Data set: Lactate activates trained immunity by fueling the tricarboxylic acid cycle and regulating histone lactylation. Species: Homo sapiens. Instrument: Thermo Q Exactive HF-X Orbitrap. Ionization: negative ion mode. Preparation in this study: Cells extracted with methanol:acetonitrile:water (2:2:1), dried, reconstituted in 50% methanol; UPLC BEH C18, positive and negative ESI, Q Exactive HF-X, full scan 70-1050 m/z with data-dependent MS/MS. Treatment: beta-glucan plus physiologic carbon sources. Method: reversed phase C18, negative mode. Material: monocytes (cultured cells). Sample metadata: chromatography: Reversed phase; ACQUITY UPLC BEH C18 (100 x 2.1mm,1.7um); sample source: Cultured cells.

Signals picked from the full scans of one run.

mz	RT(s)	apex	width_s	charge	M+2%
105.019	284	1.3e4	7	-	-
135.031	285	1.0e4	3	-	-
171.103	286	4.3e4	10	1	-
300.192	286	1.2e4	3	-	-
665.793	286	9.6e3	2	-	-
119.050	287	1.3e4	3	-	-
130.984	287	1.2e4	331	-	-
146.966	288	5.6e4	4	-	-
129.976	288	5.7e4	16	-	-
140.986	288	1.3e4	4	-	-
301.086	288	1.3e4	3	-	-
88.040	288	5.1e4	13	-	-
135.031	289	1.1e4	3	-	-
208.098	289	9.7e3	3	-	-
112.052	289	1.7e5	3	-	-
124.007	289	1.5e5	29	-	-
146.966	289	7.1e4	4	-	-
145.051	289	1.4e4	7	-	-
105.019	289	1.3e4	3	-	-
140.986	291	1.1e4	2	-	-
265.065	291	1.5e4	3	-	-
124.040	292	5.9e4	149	-	-
119.035	292	2.6e4	2	-	-
130.087	292	7.9e4	15	-	-
145.051	292	1.3e4	3	-	-
122.025	293	6.8e4	4	-	-
105.019	293	1.4e4	2	-	-
129.976	294	6.0e4	4	-	-
287.107	294	1.1e4	3	-	-
102.949	295	2.6e4	94	-	-
135.031	295	1.1e4	7	-	-
124.007	295	1.5e5	2	-	-
110.976	295	5.9e4	119	-	-
174.956	295	2.4e5	10	-	-
149.061	295	2.6e4	3	-	-
367.935	295	1.4e4	5	-	-
337.122	295	1.1e4	3	-	-
365.938	296	1.1e4	6	-	-
140.986	297	1.2e4	5	-	-
122.025	297	7.8e4	15	-	-
145.051	297	1.5e4	3	-	-
124.007	299	1.5e5	5	1	-
145.051	299	1.2e4	2	-	-
191.995	300	1.8e4	54	-	-
140.986	300	1.1e4	2	-	-
134.047	300	4.3e4	18	-	-
155.108	300	1.1e4	3	-	-
174.956	301	2.4e5	3	-	-
122.025	301	7.8e4	5	-	-
129.976	301	6.6e4	7	-	-
111.020	301	5.9e4	15	1	-
88.040	301	5.4e4	8	-	-
138.988	301	3.6e4	46	-	-
183.103	301	1.2e4	4	-	-
135.031	301	9.6e3	3	-	-
229.050	301	1.5e4	7	-	-
215.129	302	4.4e4	3	1	-
105.019	302	1.5e4	3	-	-
108.996	304	2.5e4	83	-	-
140.986	304	1.3e4	5	-	-
129.976	305	6.4e4	5	-	-
124.007	306	1.4e5	5	-	-
135.031	306	1.0e4	12	-	-
144.046	306	4.7e4	5	-	-
119.947	307	3.5e4	33	-	-
180.900	307	2.4e4	217	-	-
208.985	308	1.9e4	35	-	-
140.986	308	1.3e4	5	-	-
159.103	309	1.1e5	3	1	-
144.046	309	1.1e5	3	1	-
128.878	309	1.3e4	207	-	-
284.079	309	1.6e4	3	-	-
225.113	310	1.4e4	7	-	-
124.007	311	1.3e5	3	-	-
286.000	311	1.0e4	3	-	-
356.219	312	2.2e5	4	1	2
419.215	312	3.7e4	4	1	-
392.196	312	2.1e4	3	1	29
214.145	312	1.8e4	3	-	-
140.986	312	1.2e4	3	-	-
424.206	312	1.0e4	4	-	-
122.025	313	7.7e4	9	-	-
227.129	314	1.7e4	3	-	-
140.986	315	1.2e4	3	-	-
146.966	315	8.3e4	26	-	-
191.946	316	1.2e4	172	-	-
130.087	317	6.8e4	108	-	-
126.881	317	1.8e4	201	-	-
158.847	318	1.0e4	61	-	-
140.986	318	1.2e4	3	-	-
145.051	319	1.7e4	21	-	-
321.044	319	3.1e4	3	1	-
105.019	319	1.6e4	23	-	-
329.961	320	3.4e4	3	-	-
331.958	320	2.0e4	3	-	-
158.979	320	5.1e4	35	-	-
276.091	320	1.5e4	3	-	-
138.020	321	3.3e4	5	1	-
140.986	322	1.1e4	3	-	-
102.957	323	9.4e4	19	-	-
122.025	323	7.6e4	8	-	-
169.087	323	1.5e5	2	1	-
104.954	324	3.1e4	58	-	-
245.139	324	1.6e4	4	1	-
125.097	324	3.9e4	3	1	-
94.981	324	3.4e4	29	-	-
140.986	325	9.8e3	3	-	-
135.031	325	9.8e3	12	-	-
171.103	326	5.8e4	3	1	-
88.040	326	4.9e4	25	-	-
96.970	326	2.9e4	88	-	-
135.031	327	9.7e3	6	-	-
145.051	327	1.5e4	8	-	-
170.871	328	1.4e4	170	-	-
161.046	328	4.8e4	125	-	-
129.976	329	7.7e4	16	-	-
110.976	329	5.9e4	31	-	-
105.019	329	1.1e4	2	-	-
151.040	329	4.8e4	4	-	-
159.103	329	4.2e4	4	1	6
134.047	330	4.5e4	23	-	-
146.961	331	4.6e4	7	-	-
190.955	331	2.1e4	38	-	-
145.051	331	1.6e4	12	-	-
102.957	332	9.5e4	6	-	-
135.031	333	1.0e4	3	-	-
146.966	333	9.5e4	15	-	-
132.982	334	1.4e4	110	-	-
164.957	334	1.1e4	104	-	-
213.077	335	1.3e4	3	-	-
88.040	335	4.3e4	6	-	-
213.056	335	2.4e4	4	1	-
141.092	335	2.2e4	3	-	-
224.062	336	1.0e4	3	2	-
102.957	339	9.9e4	6	-	-
110.976	340	5.5e4	3	-	-
343.140	340	2.0e4	4	-	-
136.910	340	1.2e4	174	-	-
146.961	340	4.4e4	71	-	-
221.082	342	1.8e4	5	-	-
122.025	343	8.0e4	18	-	-
88.040	343	4.9e4	9	-	-
172.868	343	1.2e4	122	-	-
174.956	343	2.1e5	10	-	-
134.047	343	4.4e4	36	-	-
94.981	343	2.9e4	16	-	-
146.966	344	1.1e5	12	-	-
149.036	344	3.9e4	3	-	-
140.986	344	1.2e4	8	-	-
145.051	344	1.6e4	5	-	-
208.098	344	1.2e4	3	-	-
212.916	345	1.6e4	82	-	-
211.134	345	9.4e3	3	-	-
102.957	345	1.0e5	6	-	-
111.020	345	5.4e4	36	-	-
122.025	346	7.4e4	2	-	-
172.958	346	5.5e4	17	-	-
140.986	346	1.0e4	3	-	-
343.140	347	7.3e4	3	1	-
110.976	347	6.0e4	9	-	-
333.111	347	2.8e4	3	1	30
297.134	347	2.6e4	3	1	-
135.031	348	1.1e4	5	-	-
150.002	348	1.7e4	8	-	-
145.051	348	1.7e4	2	-	-
122.025	350	8.0e4	5	-	-
211.046	350	2.1e4	3	-	-
165.041	351	3.3e4	3	-	-
239.129	351	1.9e4	4	-	-
140.986	351	9.9e3	3	-	-
122.025	353	7.2e4	3	-	-
297.134	353	4.5e4	4	1	-
104.954	353	3.8e4	28	-	-
102.957	353	1.1e5	8	-	-
343.140	353	2.5e4	5	1	-
160.977	353	2.3e4	204	-	-
333.111	353	1.9e4	5	-	-
121.030	354	6.7e4	22	1	-
163.061	355	1.2e4	375	-	-
152.035	355	1.5e4	5	-	-
135.031	355	1.0e4	7	-	-
174.956	355	2.0e5	17	-	-
199.134	355	9.8e3	6	-	-
241.073	356	5.3e4	3	1	-
88.040	356	5.0e4	34	-	-
183.103	356	1.3e4	4	-	-
229.144	357	3.6e4	4	1	-
228.160	358	3.6e4	3	1	-
140.986	358	1.1e4	7	-	-
94.981	360	2.9e4	12	-	-
145.051	360	1.8e4	10	-	-
214.949	360	1.4e4	169	-	-
165.979	361	3.2e4	22	-	-
280.920	362	1.2e4	123	-	-
167.071	363	5.2e4	3	1	-
226.145	363	1.1e4	4	-	-
102.957	363	1.2e5	4	-	-
122.025	363	7.7e4	3	-	-
119.947	363	5.4e4	58	-	-
145.051	363	1.8e4	2	-	-
